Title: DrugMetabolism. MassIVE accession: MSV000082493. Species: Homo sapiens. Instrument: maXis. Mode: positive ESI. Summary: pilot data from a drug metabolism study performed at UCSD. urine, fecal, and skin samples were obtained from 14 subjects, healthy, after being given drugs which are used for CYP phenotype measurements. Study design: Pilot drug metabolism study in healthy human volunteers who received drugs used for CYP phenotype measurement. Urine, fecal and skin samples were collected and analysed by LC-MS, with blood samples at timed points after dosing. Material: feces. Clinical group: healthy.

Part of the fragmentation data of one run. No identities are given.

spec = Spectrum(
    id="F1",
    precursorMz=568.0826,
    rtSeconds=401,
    peakList=[
    (87.0382,135),
    (108.0836,653),
    (115.0703,453),
    (117.0855,418),
    (137.1013,259),
    (157.1176,224),
    (159.1359,156),
    (166.1270,118),
    (175.1304,1000),
    (195.1452,165),
    (224.1754,121),
    (233.1736,209),
    (282.2806,185),
    (291.2138,218),
    (299.3048,200),
    (310.3094,406),
    (463.2598,106),
    (565.5689,106)
]
)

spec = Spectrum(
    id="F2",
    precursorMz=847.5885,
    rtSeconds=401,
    peakList=[
    (87.0381,342),
    (108.0808,446),
    (115.0699,451),
    (117.0869,970),
    (137.1045,535),
    (157.1198,505),
    (166.1268,352),
    (175.1300,1000),
    (204.1533,436),
    (224.1699,320),
    (233.1730,973),
    (258.1602,286),
    (262.1965,527),
    (291.2147,820),
    (349.2655,261),
    (378.2820,266),
    (483.3572,313),
    (657.4733,276)
]
)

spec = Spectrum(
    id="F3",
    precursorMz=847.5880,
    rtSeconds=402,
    peakList=[
    (87.0408,507),
    (99.0759,519),
    (108.0820,678),
    (115.0727,399),
    (117.0884,1000),
    (137.1047,559),
    (157.1172,584),
    (166.1281,289),
    (175.1291,890),
    (195.1487,329),
    (204.1522,533),
    (224.1663,286),
    (233.1725,700),
    (262.1945,605),
    (291.2171,620),
    (349.2556,275),
    (367.2671,251),
    (483.3527,291)
]
)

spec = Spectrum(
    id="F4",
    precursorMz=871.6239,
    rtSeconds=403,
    peakList=[
    (87.0376,340),
    (117.0899,222),
    (157.1019,320),
    (157.1186,428),
    (175.1285,201),
    (186.1223,990),
    (215.1489,217),
    (273.1865,510),
    (291.2090,253),
    (302.2026,356),
    (503.3119,201),
    (505.3350,325),
    (563.3681,242),
    (679.4653,397),
    (737.5034,196),
    (842.6526,191),
    (853.5942,423),
    (871.6282,1000)
]
)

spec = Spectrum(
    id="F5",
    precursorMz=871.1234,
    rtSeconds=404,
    peakList=[
    (99.0755,657),
    (101.0909,814),
    (175.1300,757),
    (191.1231,486),
    (213.9638,472),
    (215.1429,1000),
    (233.1762,643),
    (331.7259,514),
    (337.1108,600),
    (389.2461,600),
    (447.2917,885),
    (505.3345,757),
    (679.4595,571),
    (718.4503,500),
    (738.5122,843),
    (854.5654,629),
    (868.6476,486),
    (869.5565,472)
]
)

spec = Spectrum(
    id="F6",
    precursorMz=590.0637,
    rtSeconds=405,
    peakList=[
    (108.0818,57),
    (117.0804,81),
    (133.0831,57),
    (174.0709,138),
    (175.0884,86),
    (193.7726,73),
    (194.1049,69),
    (203.0884,81),
    (209.0286,69),
    (215.1406,57),
    (232.1166,104),
    (261.1325,124),
    (291.2218,98),
    (307.1150,104),
    (438.2790,61),
    (487.3318,73),
    (585.1061,94),
    (590.0633,1000)
]
)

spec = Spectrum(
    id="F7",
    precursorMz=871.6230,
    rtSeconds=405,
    peakList=[
    (87.0435,276),
    (99.0755,237),
    (186.1266,353),
    (206.1346,224),
    (244.1711,224),
    (302.2031,340),
    (313.1965,378),
    (337.2065,263),
    (389.2592,244),
    (389.2924,224),
    (398.3033,269),
    (420.4059,282),
    (621.4087,295),
    (679.4651,404),
    (795.5457,250),
    (852.2090,231),
    (869.3638,295),
    (871.6262,1000)
]
)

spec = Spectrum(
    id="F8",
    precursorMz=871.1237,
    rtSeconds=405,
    peakList=[
    (99.0772,200),
    (117.0858,329),
    (233.1650,271),
    (251.1810,181),
    (273.1884,303),
    (292.2128,239),
    (331.2270,310),
    (360.2445,374),
    (389.2481,265),
    (390.2481,265),
    (447.2937,265),
    (506.3761,271),
    (545.3533,194),
    (569.3778,194),
    (621.4172,239),
    (679.4456,213),
    (680.4655,310),
    (871.1242,1000)
]
)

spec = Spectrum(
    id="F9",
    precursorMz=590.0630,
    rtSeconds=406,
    peakList=[
    (101.0917,90),
    (117.0866,245),
    (155.0526,117),
    (168.0811,121),
    (174.0659,234),
    (175.0674,110),
    (203.0898,114),
    (226.0186,93),
    (232.1106,331),
    (233.0607,138),
    (261.1268,114),
    (328.1869,100),
    (330.1625,110),
    (370.2474,93),
    (409.2632,128),
    (580.4485,103),
    (580.6239,93),
    (590.0646,1000)
]
)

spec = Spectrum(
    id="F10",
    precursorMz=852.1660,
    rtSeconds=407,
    peakList=[
    (99.0775,263),
    (101.0935,123),
    (108.0808,453),
    (115.0705,628),
    (117.0872,780),
    (137.1035,508),
    (157.1189,212),
    (166.1264,260),
    (175.1307,1000),
    (195.1456,193),
    (204.1555,300),
    (224.1670,142),
    (233.1757,672),
    (262.1936,335),
    (291.2169,418),
    (320.2403,235),
    (425.3073,133),
    (657.4781,145)
]
)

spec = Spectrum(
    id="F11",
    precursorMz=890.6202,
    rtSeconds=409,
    peakList=[
    (99.0757,135),
    (101.0908,133),
    (239.0941,135),
    (285.0054,137),
    (299.0616,338),
    (355.0735,1000),
    (356.0777,131),
    (359.0273,155),
    (371.0999,453),
    (429.0909,152),
    (445.1154,166),
    (447.2924,139),
    (476.3311,137),
    (561.3578,170),
    (619.4016,157),
    (621.4246,135),
    (887.6060,207),
    (888.1172,227)
]
)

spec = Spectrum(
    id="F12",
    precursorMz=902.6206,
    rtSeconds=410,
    peakList=[
    (157.1205,86),
    (175.1378,83),
    (176.1362,70),
    (185.1172,72),
    (218.1129,83),
    (233.1782,74),
    (247.0438,74),
    (262.1967,72),
    (291.2157,77),
    (621.4213,81),
    (659.4774,72),
    (737.4966,90),
    (887.8022,72),
    (899.6414,135),
    (899.9509,83),
    (900.1469,117),
    (900.6477,207),
    (902.6251,1000)
]
)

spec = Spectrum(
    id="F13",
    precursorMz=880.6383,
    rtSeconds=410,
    peakList=[
    (87.0395,168),
    (99.0779,294),
    (101.0922,361),
    (108.0818,222),
    (117.0878,698),
    (137.1033,255),
    (157.1213,281),
    (159.1307,175),
    (166.1225,248),
    (175.1298,1000),
    (204.1529,250),
    (224.1709,203),
    (233.1750,413),
    (262.1953,391),
    (291.2139,520),
    (291.7201,153),
    (349.2611,291),
    (465.3375,158)
]
)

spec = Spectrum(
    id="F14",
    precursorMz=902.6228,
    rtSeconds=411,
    peakList=[
    (99.0765,41),
    (185.1151,49),
    (203.1389,48),
    (299.0361,92),
    (325.9072,75),
    (375.0980,44),
    (387.2464,45),
    (482.0301,47),
    (506.1389,42),
    (563.3934,44),
    (621.4355,75),
    (679.4587,51),
    (730.3623,42),
    (795.5400,57),
    (898.6387,45),
    (900.1356,155),
    (900.6524,161),
    (902.6268,1000)
]
)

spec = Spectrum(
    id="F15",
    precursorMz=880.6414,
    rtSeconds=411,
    peakList=[
    (99.0761,390),
    (101.0908,484),
    (108.0821,244),
    (115.0697,226),
    (117.0875,758),
    (137.1037,361),
    (157.1185,206),
    (166.1245,364),
    (175.1289,828),
    (195.1461,211),
    (204.1523,502),
    (224.1689,218),
    (233.1758,1000),
    (262.1938,437),
    (287.1835,176),
    (291.2169,695),
    (349.2625,211),
    (599.4500,188)
]
)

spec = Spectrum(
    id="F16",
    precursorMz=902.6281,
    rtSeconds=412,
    peakList=[
    (99.0773,54),
    (157.1208,35),
    (186.1221,78),
    (244.1695,32),
    (416.3166,35),
    (447.3004,40),
    (449.7441,42),
    (503.3387,39),
    (621.4132,37),
    (679.4509,48),
    (719.0400,37),
    (888.8316,42),
    (899.6276,53),
    (899.6745,48),
    (899.9521,48),
    (900.1439,69),
    (900.6645,51),
    (902.6210,1000)
]
)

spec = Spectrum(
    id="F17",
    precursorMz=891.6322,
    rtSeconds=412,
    peakList=[
    (117.0872,488),
    (175.1311,607),
    (186.1234,779),
    (215.1455,653),
    (244.1658,638),
    (273.1823,1000),
    (302.2058,491),
    (331.2236,429),
    (331.7339,506),
    (360.2491,512),
    (389.2572,374),
    (505.3407,386),
    (621.4112,426),
    (679.4592,521),
    (737.4996,804),
    (887.6063,724),
    (888.1090,960),
    (888.6018,764)
]
)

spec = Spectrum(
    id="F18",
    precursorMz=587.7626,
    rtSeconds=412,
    peakList=[
    (87.0396,112),
    (99.0766,309),
    (108.0814,1000),
    (115.0725,494),
    (117.0861,793),
    (118.0909,107),
    (137.1044,503),
    (157.1150,117),
    (166.1272,394),
    (175.1294,718),
    (204.1567,122),
    (233.1746,355),
    (242.9263,90),
    (291.2160,241),
    (309.2273,100),
    (425.3067,199),
    (465.3392,92),
    (586.0491,192)
]
)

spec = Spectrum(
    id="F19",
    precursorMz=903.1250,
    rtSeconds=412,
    peakList=[
    (118.0906,19),
    (186.1207,18),
    (235.1647,18),
    (273.1862,19),
    (389.2567,33),
    (563.3723,24),
    (563.4023,24),
    (564.9419,18),
    (679.4595,22),
    (795.5261,23),
    (853.5809,18),
    (853.6246,23),
    (899.6304,18),
    (900.1498,67),
    (900.6553,45),
    (901.1422,31),
    (901.6189,113),
    (903.1225,1000)
]
)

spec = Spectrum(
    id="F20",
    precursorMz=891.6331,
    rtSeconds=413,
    peakList=[
    (101.0923,397),
    (117.0889,704),
    (175.1301,720),
    (186.1204,650),
    (215.1425,581),
    (233.1741,666),
    (244.1638,910),
    (273.1869,679),
    (302.2036,484),
    (302.7065,489),
    (331.2284,1000),
    (360.2493,419),
    (447.2989,375),
    (505.3407,502),
    (621.4183,522),
    (679.4644,536),
    (887.6020,789),
    (888.0991,787)
]
)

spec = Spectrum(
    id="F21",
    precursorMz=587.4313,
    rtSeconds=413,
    peakList=[
    (87.0381,203),
    (99.0752,306),
    (108.0813,732),
    (115.0717,342),
    (117.0865,1000),
    (137.1042,541),
    (166.1280,347),
    (173.1153,131),
    (175.1316,849),
    (204.1509,99),
    (224.1744,106),
    (233.1723,799),
    (262.1964,257),
    (291.2180,185),
    (310.2216,108),
    (349.2552,155),
    (541.3831,95),
    (558.0090,171)
]
)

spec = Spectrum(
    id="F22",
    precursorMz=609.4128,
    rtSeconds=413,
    peakList=[
    (108.0796,98),
    (115.0695,100),
    (117.0876,115),
    (157.1168,139),
    (166.1359,86),
    (175.1334,113),
    (203.0883,152),
    (232.1096,94),
    (244.1591,82),
    (273.7082,78),
    (280.2679,68),
    (290.1544,92),
    (291.2110,74),
    (328.1776,152),
    (357.2042,92),
    (563.3736,98),
    (563.5524,84),
    (609.4128,1000)
]
)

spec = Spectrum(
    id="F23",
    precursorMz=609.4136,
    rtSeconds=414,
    peakList=[
    (117.0841,51),
    (175.1319,34),
    (183.0789,39),
    (186.1194,39),
    (193.7711,61),
    (203.0828,34),
    (213.7910,37),
    (217.1849,34),
    (233.1051,38),
    (270.1352,37),
    (282.2810,52),
    (285.8533,40),
    (290.1568,41),
    (328.1830,35),
    (357.1960,49),
    (358.1897,41),
    (365.1491,46),
    (609.4146,1000)
]
)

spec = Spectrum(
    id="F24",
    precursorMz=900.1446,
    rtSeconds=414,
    peakList=[
    (99.0758,276),
    (115.0708,236),
    (117.0851,191),
    (157.0962,241),
    (177.1147,327),
    (215.1516,216),
    (273.1930,211),
    (447.3269,261),
    (588.8454,201),
    (621.4194,307),
    (679.4638,312),
    (737.4995,246),
    (795.5355,206),
    (853.5676,191),
    (854.5835,211),
    (891.6281,206),
    (897.6683,216),
    (900.1409,1000)
]
)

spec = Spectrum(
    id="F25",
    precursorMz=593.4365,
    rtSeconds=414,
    peakList=[
    (81.0259,149),
    (87.0397,409),
    (99.0772,263),
    (108.0812,1000),
    (115.0735,179),
    (117.0855,240),
    (137.1051,331),
    (157.1205,263),
    (166.1281,223),
    (175.1284,257),
    (195.8083,223),
    (233.1787,429),
    (244.1716,223),
    (349.2653,267),
    (389.2466,155),
    (447.2923,182),
    (505.3352,281),
    (563.3786,209)
]
)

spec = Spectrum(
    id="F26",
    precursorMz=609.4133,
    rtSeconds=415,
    peakList=[
    (99.0391,42),
    (108.0813,58),
    (115.0699,48),
    (117.0855,163),
    (157.1165,70),
    (175.1334,63),
    (193.7737,83),
    (194.1043,49),
    (204.1140,41),
    (213.7883,52),
    (233.1676,56),
    (261.1302,51),
    (273.1876,50),
    (290.1535,79),
    (365.1419,55),
    (387.2307,52),
    (474.7840,48),
    (609.4111,1000)
]
)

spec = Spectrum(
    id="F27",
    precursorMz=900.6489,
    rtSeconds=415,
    peakList=[
    (117.0832,165),
    (137.1052,125),
    (157.1028,242),
    (175.1256,135),
    (233.1723,132),
    (273.1859,139),
    (350.2763,146),
    (389.2521,205),
    (447.2923,165),
    (447.7860,128),
    (505.3452,231),
    (604.8208,143),
    (679.4384,146),
    (738.5042,183),
    (748.8663,128),
    (795.5532,128),
    (891.6351,176),
    (900.6446,1000)
]
)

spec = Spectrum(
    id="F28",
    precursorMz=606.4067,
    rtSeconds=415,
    peakList=[
    (117.0899,558),
    (155.0821,389),
    (162.0774,347),
    (175.1300,663),
    (213.1215,1000),
    (232.1137,442),
    (233.1115,642),
    (251.8164,411),
    (299.1529,379),
    (358.2021,516),
    (409.2638,610),
    (438.7918,579),
    (447.2928,516),
    (465.7942,432),
    (466.3050,484),
    (583.3668,368),
    (602.7469,358),
    (603.4938,726)
]
)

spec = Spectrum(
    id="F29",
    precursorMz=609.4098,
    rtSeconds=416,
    peakList=[
    (99.0788,53),
    (117.0871,115),
    (137.1053,73),
    (175.1286,90),
    (186.1182,79),
    (193.1460,49),
    (193.7742,57),
    (203.0918,56),
    (232.1107,95),
    (233.1745,155),
    (234.1220,46),
    (261.1379,100),
    (271.1632,60),
    (329.1789,50),
    (329.6823,47),
    (357.2010,47),
    (425.3091,49),
    (609.4106,1000)
]
)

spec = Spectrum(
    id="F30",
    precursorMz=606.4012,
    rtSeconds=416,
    peakList=[
    (108.0816,794),
    (137.0995,467),
    (175.0906,393),
    (175.1309,393),
    (193.7715,1000),
    (232.1116,533),
    (233.1331,477),
    (247.0429,336),
    (252.1439,336),
    (271.1583,365),
    (330.1895,374),
    (337.1051,355),
    (358.1963,439),
    (364.2430,346),
    (497.3339,374),
    (500.0570,355),
    (563.3759,411),
    (604.4844,514)
]
)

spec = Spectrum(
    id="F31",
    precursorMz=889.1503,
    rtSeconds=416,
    peakList=[
    (115.0699,403),
    (117.0874,998),
    (175.1305,671),
    (186.1210,968),
    (215.1411,710),
    (244.1655,1000),
    (273.1863,650),
    (302.2061,782),
    (331.2262,597),
    (331.7330,437),
    (389.2504,689),
    (447.2941,776),
    (505.3342,561),
    (563.3838,766),
    (621.4162,705),
    (679.4639,589),
    (737.4977,519),
    (795.5334,513)
]
)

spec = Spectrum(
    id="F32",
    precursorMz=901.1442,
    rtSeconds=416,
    peakList=[
    (115.0786,122),
    (117.0845,220),
    (186.1241,164),
    (233.1722,319),
    (273.1815,164),
    (293.2142,181),
    (447.3299,181),
    (505.3275,201),
    (563.3763,181),
    (621.4119,234),
    (679.4565,194),
    (680.4642,194),
    (737.5029,230),
    (739.5183,135),
    (795.5395,345),
    (891.6353,122),
    (899.1429,181),
    (901.1539,1000)
]
)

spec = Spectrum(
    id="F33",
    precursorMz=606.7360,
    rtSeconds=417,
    peakList=[
    (117.0876,844),
    (174.0702,292),
    (175.0893,680),
    (175.1243,340),
    (193.7704,374),
    (194.7738,272),
    (213.7887,381),
    (233.1775,1000),
    (248.1660,224),
    (249.0590,381),
    (261.1357,463),
    (290.1560,245),
    (291.1657,306),
    (328.6802,558),
    (357.2053,292),
    (386.2157,483),
    (443.2033,279),
    (447.3182,313)
]
)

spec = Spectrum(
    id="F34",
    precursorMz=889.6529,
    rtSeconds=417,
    peakList=[
    (99.0761,545),
    (117.0881,557),
    (157.1196,446),
    (186.1218,1000),
    (206.1393,508),
    (215.1442,472),
    (244.1627,785),
    (273.1826,681),
    (302.2059,845),
    (331.2302,587),
    (389.2517,503),
    (505.3378,522),
    (563.3806,542),
    (621.4184,506),
    (737.5034,573),
    (796.5449,393),
    (853.5817,610),
    (887.6073,444)
]
)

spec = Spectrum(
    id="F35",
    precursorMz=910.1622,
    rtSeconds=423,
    peakList=[
    (99.0754,229),
    (101.0905,215),
    (108.0821,184),
    (115.0712,487),
    (117.0868,453),
    (137.1020,363),
    (159.1352,210),
    (175.1293,1000),
    (176.1342,229),
    (195.1472,215),
    (204.1506,195),
    (215.1596,176),
    (233.1706,566),
    (262.1927,414),
    (291.2219,292),
    (349.2585,479),
    (367.2728,176),
    (407.3006,238)
]
)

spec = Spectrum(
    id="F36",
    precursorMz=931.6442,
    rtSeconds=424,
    peakList=[
    (123.0761,32),
    (157.1182,36),
    (175.1302,37),
    (418.2915,31),
    (418.7878,40),
    (564.3718,43),
    (584.2796,39),
    (621.4224,52),
    (621.4686,33),
    (622.4406,31),
    (737.4844,38),
    (795.5749,47),
    (894.6993,29),
    (928.6637,42),
    (928.7027,62),
    (929.1641,129),
    (929.6677,99),
    (931.6431,1000)
]
)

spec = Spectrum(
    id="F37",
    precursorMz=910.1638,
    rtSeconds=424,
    peakList=[
    (87.0403,151),
    (101.0912,159),
    (108.0812,217),
    (115.0728,195),
    (117.0877,755),
    (137.1049,330),
    (157.1186,193),
    (159.1370,191),
    (166.1245,489),
    (175.1292,710),
    (204.1526,515),
    (233.1731,1000),
    (262.1899,392),
    (291.2180,537),
    (292.2162,165),
    (309.2276,185),
    (349.2579,382),
    (425.3123,189)
]
)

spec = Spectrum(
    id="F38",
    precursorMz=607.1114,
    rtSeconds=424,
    peakList=[
    (87.0402,345),
    (99.0754,345),
    (101.0920,131),
    (108.0822,836),
    (115.0726,119),
    (117.0874,1000),
    (118.0898,134),
    (137.1033,370),
    (157.1168,300),
    (166.1259,390),
    (175.1294,727),
    (233.1759,290),
    (234.1763,206),
    (236.1830,99),
    (291.2111,97),
    (347.0269,107),
    (349.2544,166),
    (367.2671,99)
]
)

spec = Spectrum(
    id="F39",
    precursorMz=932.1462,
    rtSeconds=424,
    peakList=[
    (177.1035,26),
    (215.0077,33),
    (229.1438,34),
    (302.7302,34),
    (328.7528,30),
    (347.6967,27),
    (383.2153,35),
    (505.3398,28),
    (621.4327,47),
    (654.3140,30),
    (655.3901,30),
    (843.1487,28),
    (916.2964,33),
    (928.1577,41),
    (929.1553,78),
    (929.6585,110),
    (930.1698,132),
    (932.1457,1000)
]
)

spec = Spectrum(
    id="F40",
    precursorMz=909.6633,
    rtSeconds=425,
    peakList=[
    (99.0758,483),
    (101.0912,421),
    (108.0817,377),
    (115.0718,327),
    (117.0866,1000),
    (137.1045,275),
    (157.1203,233),
    (159.1375,335),
    (166.1257,369),
    (175.1311,792),
    (204.1519,548),
    (215.1613,246),
    (233.1745,658),
    (262.1960,533),
    (291.2168,427),
    (320.2353,375),
    (349.2575,200),
    (715.5150,217)
]
)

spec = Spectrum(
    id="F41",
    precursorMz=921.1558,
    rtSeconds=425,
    peakList=[
    (117.0874,1000),
    (157.1209,360),
    (175.1315,354),
    (186.1195,479),
    (215.1452,429),
    (244.1697,424),
    (273.1860,266),
    (331.2291,302),
    (331.7319,266),
    (389.2612,260),
    (447.3054,490),
    (563.3723,368),
    (679.4524,269),
    (737.4995,330),
    (795.5486,360),
    (853.5929,416),
    (917.1214,748),
    (917.6120,366)
]
)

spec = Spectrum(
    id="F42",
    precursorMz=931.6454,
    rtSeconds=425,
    peakList=[
    (87.0417,39),
    (115.0703,32),
    (117.0840,24),
    (186.1227,30),
    (215.1471,49),
    (244.1623,34),
    (263.1365,26),
    (273.1917,52),
    (290.1560,32),
    (302.2018,34),
    (563.3767,22),
    (564.3847,24),
    (621.4161,25),
    (737.4974,29),
    (921.1674,25),
    (929.1757,61),
    (929.6757,112),
    (931.6445,1000)
]
)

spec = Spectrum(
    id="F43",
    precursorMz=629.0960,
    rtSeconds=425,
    peakList=[
    (117.0864,174),
    (157.1100,43),
    (161.8634,46),
    (166.1237,57),
    (193.7708,88),
    (203.0971,93),
    (213.1180,73),
    (213.7835,111),
    (233.1337,72),
    (233.1743,55),
    (244.1618,68),
    (305.1981,45),
    (305.8736,45),
    (328.1794,57),
    (393.3121,45),
    (545.3756,46),
    (605.7590,46),
    (629.0935,1000)
]
)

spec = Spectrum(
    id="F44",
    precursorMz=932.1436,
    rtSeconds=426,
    peakList=[
    (117.0907,22),
    (157.1221,18),
    (186.1222,40),
    (273.1870,19),
    (360.2520,26),
    (447.8220,18),
    (476.8372,16),
    (563.3824,32),
    (621.4126,22),
    (679.4854,17),
    (737.5017,16),
    (906.6514,18),
    (911.6425,19),
    (929.1659,121),
    (929.6648,99),
    (930.1737,64),
    (930.6373,56),
    (932.1447,1000)
]
)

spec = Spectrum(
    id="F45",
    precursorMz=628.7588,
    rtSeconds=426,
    peakList=[
    (117.0910,107),
    (117.9572,127),
    (137.1022,57),
    (158.9827,79),
    (203.0922,61),
    (204.0901,68),
    (221.1612,65),
    (233.1726,76),
    (247.8292,109),
    (261.1385,72),
    (267.1809,77),
    (290.1505,96),
    (409.8142,72),
    (414.7343,87),
    (447.2942,100),
    (505.3322,59),
    (561.3524,92),
    (628.7568,1000)
]
)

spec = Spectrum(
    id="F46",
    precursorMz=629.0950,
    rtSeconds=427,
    peakList=[
    (101.0842,41),
    (108.0811,56),
    (117.0871,78),
    (157.1196,67),
    (175.1324,56),
    (186.1255,77),
    (193.7711,42),
    (203.0918,45),
    (215.1464,45),
    (267.1798,49),
    (325.2169,107),
    (357.2022,47),
    (357.7126,45),
    (386.7257,45),
    (447.2913,71),
    (481.2291,44),
    (563.3738,51),
    (629.0931,1000)
]
)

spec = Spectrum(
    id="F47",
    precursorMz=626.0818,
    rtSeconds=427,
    peakList=[
    (541.0084,50),
    (622.0306,133),
    (623.0314,1000),
    (624.0341,160)
]
)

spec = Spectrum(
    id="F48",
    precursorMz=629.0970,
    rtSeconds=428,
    peakList=[
    (99.0749,67),
    (108.0810,81),
    (117.0870,111),
    (156.0730,52),
    (157.1166,64),
    (166.1272,73),
    (175.1294,64),
    (193.7737,58),
    (203.0848,70),
    (204.0861,43),
    (214.1243,65),
    (232.1102,41),
    (249.0604,52),
    (273.1830,43),
    (290.1488,42),
    (320.1699,67),
    (438.8116,47),
    (629.0941,1000)
]
)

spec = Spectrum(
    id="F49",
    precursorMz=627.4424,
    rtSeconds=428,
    peakList=[
    (81.0234,60),
    (101.0923,75),
    (108.0815,83),
    (115.0723,96),
    (117.0871,108),
    (175.1323,96),
    (222.1309,63),
    (232.1134,109),
    (233.1116,56),
    (233.1771,60),
    (261.1339,79),
    (271.1577,64),
    (328.6748,79),
    (473.2715,61),
    (477.9947,71),
    (542.0104,107),
    (624.0345,1000),
    (625.0302,186)
]
)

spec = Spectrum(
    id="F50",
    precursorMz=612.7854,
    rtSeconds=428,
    peakList=[
    (108.0816,1000),
    (117.0893,313),
    (137.1023,274),
    (166.1259,449),
    (167.1265,182),
    (175.1315,359),
    (186.1260,172),
    (195.1480,272),
    (204.1558,220),
    (215.1465,326),
    (233.1700,223),
    (244.1645,238),
    (259.8540,151),
    (273.1857,197),
    (331.2191,149),
    (349.2599,182),
    (389.2547,277),
    (447.2924,274)
]
)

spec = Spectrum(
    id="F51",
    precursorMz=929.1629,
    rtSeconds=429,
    peakList=[
    (157.1045,278),
    (157.1239,293),
    (176.1326,293),
    (179.0862,256),
    (244.1682,458),
    (273.2148,233),
    (302.2157,353),
    (360.2544,293),
    (447.2914,308),
    (564.3938,278),
    (622.4191,293),
    (679.4717,278),
    (737.4901,353),
    (751.6936,256),
    (795.5436,601),
    (853.5677,331),
    (921.1786,286),
    (929.1646,1000)
]
)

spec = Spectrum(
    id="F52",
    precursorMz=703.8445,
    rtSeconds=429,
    peakList=[
    (99.0789,288),
    (108.0808,234),
    (115.0734,200),
    (117.0868,1000),
    (118.0911,184),
    (137.1029,271),
    (157.1194,205),
    (166.1197,90),
    (175.1305,599),
    (177.1366,83),
    (195.1479,273),
    (204.1475,129),
    (233.1745,586),
    (262.1931,115),
    (291.2257,177),
    (349.2598,129),
    (365.1378,357),
    (425.3166,96)
]
)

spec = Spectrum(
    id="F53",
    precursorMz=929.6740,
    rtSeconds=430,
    peakList=[
    (81.0260,182),
    (117.0880,443),
    (215.1451,140),
    (233.1774,186),
    (244.1680,182),
    (389.2502,212),
    (505.3381,254),
    (563.3724,186),
    (621.3883,121),
    (621.4246,160),
    (622.4180,124),
    (680.4889,127),
    (737.4944,254),
    (794.5214,121),
    (795.5716,153),
    (853.5657,134),
    (911.6271,156),
    (929.6709,1000)
]
)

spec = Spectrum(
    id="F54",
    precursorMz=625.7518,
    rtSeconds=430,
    peakList=[
    (477.9902,52),
    (540.0060,77),
    (622.0290,1000),
    (623.0311,904),
    (624.0325,142)
]
)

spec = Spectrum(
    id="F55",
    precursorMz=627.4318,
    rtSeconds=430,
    peakList=[
    (87.0390,73),
    (99.0755,97),
    (101.0902,88),
    (117.0868,120),
    (155.0762,85),
    (157.1066,141),
    (175.1263,178),
    (186.1297,69),
    (193.7706,120),
    (194.1048,109),
    (213.1202,116),
    (247.8323,126),
    (261.1341,98),
    (319.1793,107),
    (386.2232,70),
    (581.9647,72),
    (624.0349,1000),
    (625.0266,112)
]
)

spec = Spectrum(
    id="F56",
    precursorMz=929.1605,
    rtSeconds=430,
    peakList=[
    (99.0745,230),
    (157.1118,333),
    (175.1340,363),
    (193.1557,237),
    (225.0440,252),
    (227.8650,274),
    (333.7290,230),
    (389.2457,311),
    (427.1444,222),
    (447.2984,422),
    (561.3439,319),
    (621.4252,400),
    (622.4136,304),
    (754.2167,237),
    (767.5646,296),
    (796.5370,444),
    (853.5959,385),
    (929.1676,1000)
]
)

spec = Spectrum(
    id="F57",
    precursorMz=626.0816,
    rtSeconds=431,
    peakList=[
    (622.0277,166),
    (623.0323,1000),
    (624.0354,171)
]
)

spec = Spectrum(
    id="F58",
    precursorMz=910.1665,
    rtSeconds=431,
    peakList=[
    (99.0759,374),
    (108.0810,347),
    (115.0705,403),
    (117.0873,499),
    (137.1029,271),
    (157.1123,132),
    (159.1342,193),
    (175.1303,767),
    (204.1528,244),
    (233.1736,1000),
    (234.1740,162),
    (262.1918,455),
    (291.2157,658),
    (320.2439,169),
    (349.2652,305),
    (367.2662,228),
    (407.3011,210),
    (657.4754,137)
]
)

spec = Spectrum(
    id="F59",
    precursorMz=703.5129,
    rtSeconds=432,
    peakList=[
    (87.0511,101),
    (99.0754,135),
    (101.0915,184),
    (108.0813,381),
    (115.0727,249),
    (117.0862,1000),
    (118.0908,117),
    (137.1040,202),
    (157.1216,142),
    (166.1255,114),
    (175.1293,953),
    (224.1683,137),
    (233.1754,635),
    (291.2108,168),
    (349.2706,142),
    (365.1335,373),
    (492.9718,109),
    (541.4025,145)
]
)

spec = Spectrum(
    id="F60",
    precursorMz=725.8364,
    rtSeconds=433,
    peakList=[
    (99.0797,531),
    (101.0910,543),
    (117.0852,1000),
    (204.1621,481),
    (285.0115,543),
    (363.9243,568),
    (438.2944,506),
    (444.7884,444),
    (525.3501,716),
    (551.3365,568),
    (552.3221,543),
    (553.3315,444),
    (607.3823,630),
    (608.3965,728),
    (663.4504,951),
    (664.4490,901),
    (723.8463,481),
    (724.1810,642)
]
)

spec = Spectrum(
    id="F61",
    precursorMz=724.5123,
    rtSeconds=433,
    peakList=[
    (99.0777,235),
    (117.0882,667),
    (175.1384,326),
    (215.1444,394),
    (262.1332,250),
    (267.1793,258),
    (290.8439,326),
    (294.2205,280),
    (387.2161,273),
    (425.1942,265),
    (551.3279,462),
    (552.3444,364),
    (607.3898,394),
    (608.3838,242),
    (621.3847,258),
    (638.6826,242),
    (663.4489,1000),
    (664.4512,379)
]
)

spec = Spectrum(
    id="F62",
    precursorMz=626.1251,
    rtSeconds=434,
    peakList=[
    (622.0291,134),
    (623.0319,1000),
    (624.0343,161)
]
)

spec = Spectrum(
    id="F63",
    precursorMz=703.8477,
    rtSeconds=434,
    peakList=[
    (87.0379,169),
    (99.0764,357),
    (101.0936,135),
    (108.0819,708),
    (115.0709,539),
    (117.0895,1000),
    (157.1194,285),
    (159.1354,119),
    (166.1247,574),
    (175.1324,969),
    (176.1360,116),
    (195.1486,216),
    (204.1548,166),
    (215.1572,166),
    (233.1741,627),
    (253.1895,122),
    (365.1282,385),
    (483.3484,144)
]
)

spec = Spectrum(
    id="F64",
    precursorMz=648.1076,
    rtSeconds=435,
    peakList=[
    (155.0775,67),
    (247.8299,48),
    (305.8564,48),
    (328.1766,55),
    (337.1081,1000),
    (337.2186,41),
    (338.1081,175),
    (348.2025,48),
    (350.7271,53),
    (476.2690,45),
    (582.8856,45),
    (583.3879,41),
    (632.6232,45),
    (644.4597,41),
    (648.1128,198)
]
)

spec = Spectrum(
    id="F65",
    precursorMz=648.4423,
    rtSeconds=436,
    peakList=[
    (337.1030,1000),
    (338.1093,114),
    (634.6511,64),
    (641.4395,43),
    (648.4357,179)
]
)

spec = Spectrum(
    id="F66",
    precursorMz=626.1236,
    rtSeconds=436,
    peakList=[
    (622.0264,163),
    (623.0309,1000),
    (624.0336,194)
]
)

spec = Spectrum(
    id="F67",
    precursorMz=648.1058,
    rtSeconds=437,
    peakList=[
    (101.0925,61),
    (117.0966,44),
    (337.1051,1000),
    (338.1077,105),
    (342.7160,40),
    (438.2746,40),
    (447.2896,45),
    (621.4195,43),
    (632.9233,66),
    (648.1050,292)
]
)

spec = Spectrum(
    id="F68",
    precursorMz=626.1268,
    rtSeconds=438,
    peakList=[
    (108.0831,43),
    (117.0884,71),
    (175.1290,48),
    (622.0293,150),
    (623.0310,1000),
    (624.0310,166)
]
)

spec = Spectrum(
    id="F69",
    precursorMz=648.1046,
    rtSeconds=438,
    peakList=[
    (99.0753,70),
    (117.0874,132),
    (137.1051,69),
    (193.7737,89),
    (202.0986,57),
    (203.0887,89),
    (227.8094,53),
    (232.1106,54),
    (232.8082,59),
    (273.1888,66),
    (286.8608,53),
    (337.1031,933),
    (338.1056,70),
    (349.1992,56),
    (496.3322,69),
    (571.3436,57),
    (597.3198,59),
    (648.1046,1000)
]
)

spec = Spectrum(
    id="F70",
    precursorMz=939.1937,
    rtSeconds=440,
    peakList=[
    (87.0405,150),
    (99.0751,419),
    (101.0912,179),
    (108.0793,328),
    (115.0708,328),
    (117.0884,352),
    (137.1014,258),
    (157.1146,255),
    (159.1371,261),
    (175.1305,897),
    (233.1732,1000),
    (271.1817,123),
    (291.2141,504),
    (291.7206,182),
    (309.2283,138),
    (320.2383,419),
    (474.8363,123),
    (541.3987,132)
]
)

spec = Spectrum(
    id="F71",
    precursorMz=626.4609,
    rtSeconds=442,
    peakList=[
    (87.0407,90),
    (99.0751,64),
    (101.0923,47),
    (108.0821,132),
    (117.0867,318),
    (137.1025,147),
    (157.1172,45),
    (166.1263,111),
    (175.1317,193),
    (204.1540,58),
    (233.1726,195),
    (291.2129,83),
    (483.3485,61),
    (541.0081,49),
    (559.0170,45),
    (622.0253,73),
    (623.0330,1000),
    (624.0301,275)
]
)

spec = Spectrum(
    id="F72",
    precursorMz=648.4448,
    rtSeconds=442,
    peakList=[
    (108.0824,132),
    (117.0866,87),
    (157.1170,39),
    (175.1304,92),
    (193.7786,51),
    (195.1473,52),
    (203.0902,46),
    (212.0996,36),
    (213.1201,69),
    (233.1728,38),
    (261.1333,50),
    (273.1745,46),
    (337.1053,634),
    (338.1096,51),
    (377.2254,37),
    (380.2397,48),
    (641.4439,37),
    (648.4397,1000)
]
)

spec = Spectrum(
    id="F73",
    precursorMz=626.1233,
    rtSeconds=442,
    peakList=[
    (87.0390,42),
    (108.0815,89),
    (115.0706,46),
    (117.0870,165),
    (137.1036,98),
    (157.1205,50),
    (166.1243,57),
    (175.1297,178),
    (233.1721,106),
    (291.2153,57),
    (622.0246,114),
    (623.0318,1000),
    (624.0311,143)
]
)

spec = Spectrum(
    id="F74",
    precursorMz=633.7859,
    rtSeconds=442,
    peakList=[
    (87.0380,368),
    (99.0737,174),
    (101.0920,525),
    (108.0822,876),
    (115.0708,211),
    (117.0852,736),
    (137.1027,692),
    (166.1229,1000),
    (175.1293,970),
    (186.1154,201),
    (195.8031,619),
    (215.1567,388),
    (233.1716,391),
    (244.1668,207),
    (273.1884,371),
    (447.2952,288),
    (506.3335,231),
    (563.3768,194)
]
)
